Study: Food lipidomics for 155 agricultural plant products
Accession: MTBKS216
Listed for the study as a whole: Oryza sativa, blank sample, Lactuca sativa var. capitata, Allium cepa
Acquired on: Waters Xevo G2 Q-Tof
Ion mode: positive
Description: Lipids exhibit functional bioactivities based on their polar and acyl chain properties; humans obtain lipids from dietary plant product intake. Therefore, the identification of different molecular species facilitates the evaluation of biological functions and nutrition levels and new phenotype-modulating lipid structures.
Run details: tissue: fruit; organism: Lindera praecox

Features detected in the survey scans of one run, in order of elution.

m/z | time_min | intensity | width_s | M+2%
891.679 | 7.90 | 1.1e3 | 8 | -
949.794 | 7.90 | 7.3e2 | 9 | -
427.368 | 7.90 | 4.0e2 | 15 | -
769.708 | 7.90 | 3.6e2 | 10 | -
129.101 | 7.90 | 3.5e2 | 11 | -
409.378 | 7.92 | 1.4e3 | 5 | -
1000.861 | 7.92 | 9.6e2 | 16 | -
915.786 | 7.92 | 5.9e2 | 4 | -
853.730 | 7.92 | 4.3e2 | 13 | -
952.820 | 7.94 | 7.2e2 | 8 | -
954.806 | 7.94 | 6.0e2 | 18 | -
576.497 | 7.94 | 4.1e2 | 14 | -
147.926 | 7.94 | 3.8e2 | 12 | -
573.487 | 7.94 | 3.2e2 | 13 | -
715.490 | 7.98 | 9.9e2 | 8 | -
927.802 | 7.98 | 9.2e2 | 18 | -
944.781 | 7.98 | 8.1e2 | 9 | -
984.824 | 7.98 | 7.8e2 | 6 | -
980.823 | 7.98 | 5.1e2 | 10 | -
954.788 | 7.98 | 4.9e2 | 9 | -
717.531 | 7.98 | 4.6e2 | 13 | -
692.505 | 7.98 | 4.2e2 | 14 | -
998.822 | 8.01 | 6.4e2 | 13 | -
697.468 | 8.01 | 6.0e2 | 19 | -
794.716 | 8.01 | 5.6e2 | 13 | -
838.715 | 8.01 | 4.1e2 | 9 | -
1174.339 | 8.03 | 1.1e3 | 7 | -
151.121 | 8.03 | 3.2e2 | 8 | -
660.619 | 8.10 | 1.5e3 | 5 | -
701.658 | 8.10 | 1.1e3 | 6 | -
190.957 | 8.10 | 7.4e2 | 26 | -
852.788 | 8.10 | 5.2e2 | 7 | -
964.860 | 8.10 | 3.8e2 | 7 | -
782.720 | 8.11 | 8.2e2 | 13 | -
631.623 | 8.11 | 8.0e2 | 7 | -
895.747 | 8.11 | 4.7e2 | 8 | -
685.619 | 8.11 | 3.6e2 | 4 | -
713.492 | 8.11 | 3.6e2 | 16 | -
894.764 | 8.11 | 3.4e2 | 5 | -
838.735 | 8.11 | 2.9e2 | 4 | -
391.283 | 8.12 | 1.0e3 | 31 | -
273.254 | 8.12 | 7.4e2 | 5 | -
358.361 | 8.12 | 6.8e2 | 4 | -
719.463 | 8.12 | 5.1e2 | 9 | -
822.737 | 8.12 | 4.5e2 | 6 | -
684.637 | 8.13 | 6.1e2 | 7 | -
927.820 | 8.13 | 6.1e2 | 14 | -
809.728 | 8.13 | 4.8e2 | 9 | -
1071.346 | 8.13 | 4.5e2 | 3 | -
1070.372 | 8.13 | 3.7e2 | 5 | -
188.959 | 8.14 | 6.0e2 | 18 | -
171.148 | 8.14 | 4.7e2 | 9 | -
537.433 | 8.14 | 4.3e2 | 4 | -
862.792 | 8.14 | 3.7e2 | 9 | -
682.649 | 8.16 | 1.3e3 | 5 | -
111.092 | 8.16 | 6.6e2 | 33 | -
851.706 | 8.16 | 6.5e2 | 8 | -
427.378 | 8.16 | 4.7e2 | 13 | -
409.383 | 8.16 | 4.2e2 | 8 | -
890.811 | 8.16 | 4.2e2 | 5 | -
167.035 | 8.16 | 3.5e2 | 13 | -
129.104 | 8.16 | 3.4e2 | 5 | -
852.723 | 8.16 | 3.0e2 | 6 | -
808.739 | 8.17 | 1.0e3 | 9 | -
962.831 | 8.17 | 9.5e2 | 5 | -
695.446 | 8.17 | 5.6e2 | 9 | -
796.739 | 8.17 | 4.5e2 | 5 | -
713.477 | 8.17 | 3.0e2 | 6 | -
708.648 | 8.17 | 2.9e2 | 5 | -
709.664 | 8.17 | 2.9e2 | 9 | -
169.131 | 8.19 | 9.4e2 | 15 | -
715.505 | 8.20 | 1.0e3 | 14 | -
879.728 | 8.20 | 8.0e2 | 6 | -
946.803 | 8.20 | 7.9e2 | 9 | 41
688.495 | 8.20 | 6.8e2 | 10 | -
929.838 | 8.20 | 6.1e2 | 9 | -
874.586 | 8.20 | 4.8e2 | 6 | -
956.845 | 8.20 | 3.8e2 | 11 | -
855.732 | 8.20 | 3.4e2 | 6 | -
976.842 | 8.20 | 3.4e2 | 8 | -
207.158 | 8.20 | 3.4e2 | 13 | -
873.548 | 8.20 | 3.2e2 | 9 | -
716.512 | 8.23 | 7.9e2 | 10 | -
944.794 | 8.23 | 7.1e2 | 11 | -
894.723 | 8.23 | 6.4e2 | 8 | -
575.498 | 8.26 | 1.2e3 | 9 | -
712.498 | 8.26 | 6.6e2 | 11 | -
929.797 | 8.26 | 6.4e2 | 6 | -
697.478 | 8.26 | 5.8e2 | 15 | -
960.818 | 8.26 | 4.4e2 | 7 | -
834.751 | 8.28 | 1.3e3 | 7 | -
904.758 | 8.28 | 1.1e3 | 8 | -
955.826 | 8.28 | 8.9e2 | 5 | -
1028.890 | 8.28 | 7.0e2 | 4 | -
688.483 | 8.28 | 5.8e2 | 26 | -
758.555 | 8.28 | 4.3e2 | 9 | -
797.711 | 8.28 | 3.8e2 | 9 | -
972.849 | 8.28 | 3.2e2 | 5 | -
982.840 | 8.28 | 3.0e2 | 7 | -
834.763 | 8.29 | 1.0e3 | 7 | -
972.825 | 8.29 | 5.9e2 | 12 | 55
987.851 | 8.29 | 3.5e2 | 9 | -
920.722 | 8.31 | 6.9e2 | 6 | -
111.092 | 8.31 | 5.1e2 | 6 | -
1000.847 | 8.31 | 3.2e2 | 9 | -
921.706 | 8.31 | 3.1e2 | 7 | -
1029.862 | 8.31 | 3.0e2 | 6 | -
391.284 | 8.33 | 1.1e3 | 7 | -
695.461 | 8.33 | 8.2e2 | 4 | -
155.122 | 8.33 | 5.4e2 | 6 | -
205.196 | 8.33 | 4.5e2 | 11 | -
125.106 | 8.33 | 3.8e2 | 12 | -
796.737 | 8.34 | 9.3e2 | 8 | -
170.129 | 8.34 | 7.8e2 | 15 | -
129.102 | 8.34 | 3.5e2 | 5 | -
867.831 | 8.34 | 3.0e2 | 7 | -
802.628 | 8.35 | 4.2e2 | 6 | -
965.833 | 8.36 | 1.0e3 | 9 | -
698.649 | 8.36 | 9.8e2 | 5 | -
871.569 | 8.36 | 9.0e2 | 3 | -
942.772 | 8.36 | 5.7e2 | 3 | -
151.123 | 8.36 | 4.5e2 | 10 | -
972.807 | 8.36 | 4.4e2 | 10 | -
712.485 | 8.37 | 7.2e2 | 5 | -
699.632 | 8.37 | 5.1e2 | 7 | -
994.865 | 8.37 | 4.5e2 | 6 | -
696.463 | 8.37 | 3.3e2 | 13 | -
644.625 | 8.38 | 5.5e2 | 5 | -
995.852 | 8.38 | 4.8e2 | 5 | -
824.762 | 8.38 | 4.8e2 | 5 | -
871.603 | 8.38 | 4.7e2 | 7 | -
1040.894 | 8.38 | 4.3e2 | 4 | -
696.443 | 8.38 | 4.0e2 | 5 | -
436.343 | 8.38 | 3.4e2 | 5 | -
149.023 | 8.40 | 8.0e2 | 22 | -
952.830 | 8.40 | 7.8e2 | 7 | -
188.956 | 8.40 | 6.2e2 | 14 | -
929.773 | 8.40 | 5.5e2 | 6 | -
994.833 | 8.40 | 4.7e2 | 5 | -
128.105 | 8.40 | 3.4e2 | 11 | -
758.572 | 8.40 | 3.1e2 | 6 | -
967.858 | 8.42 | 9.2e2 | 7 | -
139.121 | 8.42 | 6.9e2 | 4 | -
881.719 | 8.42 | 3.9e2 | 12 | -
1231.364 | 8.42 | 3.6e2 | 7 | -
823.745 | 8.43 | 8.8e2 | 5 | -
1249.368 | 8.43 | 6.4e2 | 9 | -
427.368 | 8.43 | 5.3e2 | 8 | -
716.529 | 8.43 | 4.7e2 | 7 | -
409.380 | 8.43 | 3.4e2 | 6 | -
209.084 | 8.43 | 2.9e2 | 7 | -
928.826 | 8.44 | 1.1e3 | 9 | -
170.130 | 8.44 | 8.1e2 | 17 | -
427.381 | 8.44 | 3.8e2 | 8 | -
1233.359 | 8.46 | 5.6e2 | 3 | -
697.477 | 8.46 | 4.6e2 | 8 | -
719.459 | 8.46 | 4.2e2 | 9 | -
869.698 | 8.48 | 9.6e2 | 7 | -
872.579 | 8.48 | 6.7e2 | 12 | -
758.559 | 8.48 | 3.3e2 | 11 | -
906.804 | 8.48 | 3.1e2 | 11 | -
863.778 | 8.49 | 1.0e3 | 5 | -
862.779 | 8.49 | 9.9e2 | 8 | -
979.865 | 8.49 | 8.2e2 | 7 | -
978.878 | 8.49 | 7.3e2 | 6 | -
688.474 | 8.49 | 6.0e2 | 8 | -
822.734 | 8.49 | 5.0e2 | 4 | -
811.752 | 8.49 | 4.9e2 | 7 | -
271.162 | 8.50 | 6.3e2 | 5 | -
978.863 | 8.50 | 6.0e2 | 8 | -
922.802 | 8.50 | 4.9e2 | 3 | -
892.754 | 8.50 | 4.1e2 | 9 | -
872.744 | 8.50 | 3.3e2 | 8 | -
932.830 | 8.50 | 3.2e2 | 5 | -
883.731 | 8.52 | 1.3e3 | 5 | -
950.830 | 8.52 | 9.7e2 | 9 | -
931.843 | 8.52 | 5.7e2 | 4 | -
279.155 | 8.52 | 3.2e2 | 11 | -
991.858 | 8.53 | 8.5e2 | 6 | -
391.284 | 8.53 | 7.7e2 | 7 | -
924.817 | 8.53 | 4.7e2 | 4 | -
976.831 | 8.53 | 3.4e2 | 7 | -
1004.912 | 8.53 | 3.1e2 | 4 | -
962.856 | 8.53 | 3.1e2 | 9 | -
871.570 | 8.55 | 1.1e3 | 17 | -
810.750 | 8.55 | 1.1e3 | 8 | -
930.820 | 8.55 | 9.6e2 | 8 | -
688.487 | 8.55 | 7.0e2 | 9 | -
896.712 | 8.55 | 4.7e2 | 6 | -
962.828 | 8.55 | 3.5e2 | 9 | -
944.841 | 8.57 | 1.2e3 | 9 | -
688.645 | 8.57 | 1.0e3 | 5 | -
673.464 | 8.57 | 4.3e2 | 11 | -
125.111 | 8.57 | 4.0e2 | 5 | -
990.851 | 8.58 | 1.1e3 | 3 | -
669.602 | 8.58 | 7.0e2 | 7 | -
928.843 | 8.58 | 6.1e2 | 6 | -
139.119 | 8.58 | 5.2e2 | 5 | -
1004.868 | 8.58 | 4.9e2 | 6 | -
149.931 | 8.59 | 9.9e2 | 26 | -
